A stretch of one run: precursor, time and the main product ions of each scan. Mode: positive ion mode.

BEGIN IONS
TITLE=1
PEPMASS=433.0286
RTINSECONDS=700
238.9998 100
433.0273 41
268.9981 37
186.9938 19
217.0162 12
345.0528 7
104.9928 6
195.0346 5
238.0874 5
221.0056 5
239.0894 4
303.0164 3
389.0404 3
315.0002 3
260.9546 3
346.9836 3
128.9529 3
237.0815 2
347.9514 2
263.0476 2
END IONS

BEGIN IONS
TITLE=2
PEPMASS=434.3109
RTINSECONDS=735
434.3108 100
238.9993 43
240.0034 39
268.9969 14
399.3241 13
269.9979 13
59.0624 13
195.0363 8
329.9638 8
217.0210 7
186.9933 7
187.9986 6
218.0204 5
104.9925 5
305.0067 5
240.0924 5
417.3370 4
314.9778 4
314.9936 3
196.0375 3
262.9532 3
221.0065 3
346.0566 3
239.0886 3
304.0146 3
180.9555 3
399.2832 3
393.3044 3
381.3115 3
347.9468 2
240.1518 2
238.0928 2
373.9254 2
128.9536 2
353.3162 2
223.0037 2
END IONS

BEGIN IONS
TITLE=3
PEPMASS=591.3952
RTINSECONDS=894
530.9965 100
533.3489 100
591.4028 68
448.9922 65
472.9561 32
427.0134 30
239.0031 14
384.9542 12
344.9831 11
531.2160 10
59.0627 10
486.9696 9
531.0519 8
508.9987 7
426.9171 7
468.9518 6
470.9785 5
530.9564 5
217.0176 5
364.9070 5
362.9631 4
203.0631 3
531.1928 3
128.9563 3
509.2343 3
471.0045 3
262.9907 3
467.0098 3
433.0231 3
END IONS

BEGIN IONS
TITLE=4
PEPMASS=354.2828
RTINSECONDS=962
354.2853 100
103.0759 42
175.1324 25
186.9951 23
268.9971 22
271.9744 21
104.9934 14
59.0510 11
273.2550 11
59.0623 11
312.9667 10
128.9540 9
233.9864 9
87.0456 7
319.2625 6
189.9669 5
337.2316 4
163.1348 4
232.9843 4
294.0016 3
146.8725 3
195.0337 3
337.2513 3
148.8860 2
107.9672 2
64.9778 2
175.1105 2
118.1229 2
337.1827 2
337.2682 2
312.0221 2
294.2001 2
251.9916 1
116.9683 1
57.0725 1
337.1633 1
END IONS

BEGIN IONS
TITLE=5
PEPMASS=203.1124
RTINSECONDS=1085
101.0094 100
82.9989 57
143.0545 44
143.0200 27
161.0661 22
203.1109 22
119.0182 18
161.0287 13
170.1126 9
111.0037 8
161.9658 8
173.1054 7
161.0947 7
124.9850 5
102.0096 4
101.9500 4
144.0610 4
128.9555 3
102.9497 3
186.0869 3
186.1148 3
83.9977 3
168.1094 3
59.0670 3
162.0065 3
129.0721 3
56.9664 3
101.9730 2
100.9844 2
98.9775 2
103.0208 2
187.0942 2
185.1361 2
END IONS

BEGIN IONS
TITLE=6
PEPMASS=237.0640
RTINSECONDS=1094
116.9681 100
195.0356 81
98.9761 19
158.9964 10
134.9785 8
88.9376 6
159.0323 5
114.9520 4
177.0070 3
152.9879 3
END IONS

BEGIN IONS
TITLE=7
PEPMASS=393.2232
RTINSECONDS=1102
374.9390 100
376.2577 91
149.0238 66
216.9497 45
195.0364 41
332.9568 39
332.9246 26
234.9614 25
272.9413 23
290.9170 16
226.9562 14
290.9688 12
288.9812 12
59.0626 12
231.9275 11
128.9520 11
289.9453 8
116.9683 8
199.1267 7
150.0241 6
END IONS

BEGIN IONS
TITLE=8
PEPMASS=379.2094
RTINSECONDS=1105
214.9540 100
258.9518 29
232.9632 22
256.9634 21
172.9414 13
149.0228 12
275.0132 12
276.9667 11
318.9966 9
274.9751 9
256.9979 7
196.9431 7
298.9519 6
217.0198 6
154.9329 5
379.2149 5
318.9557 5
337.0099 3
230.9000 3
318.9280 3
216.9498 3
98.9759 3
272.9848 2
274.8914 2
END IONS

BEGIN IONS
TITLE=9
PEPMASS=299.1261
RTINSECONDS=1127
187.0006 100
130.9387 83
299.1228 57
239.0010 48
243.0641 30
136.9303 28
217.0168 21
98.9759 19
196.9515 17
118.9195 15
96.9508 14
158.9958 13
178.9763 11
153.0126 11
180.9771 10
159.0338 9
196.9902 7
59.0631 6
219.0534 6
239.0300 6
237.9703 5
280.9272 5
219.0207 5
212.9369 5
257.0484 5
57.0731 5
154.9408 4
194.9230 4
214.9612 4
159.0113 4
257.0060 4
280.9619 4
174.9395 3
195.0673 3
177.0081 3
220.9534 3
END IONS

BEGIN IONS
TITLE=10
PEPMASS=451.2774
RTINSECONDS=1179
390.9716 100
451.2839 38
59.0634 28
408.9845 16
330.9559 14
195.0355 10
240.9523 9
406.9309 8
304.8646 3
232.9794 3
214.9541 3
END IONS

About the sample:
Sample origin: Mus musculus
This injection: material: Retina; health: diabetic; genotype: db/db diabetic; method: positive ion mode
Project: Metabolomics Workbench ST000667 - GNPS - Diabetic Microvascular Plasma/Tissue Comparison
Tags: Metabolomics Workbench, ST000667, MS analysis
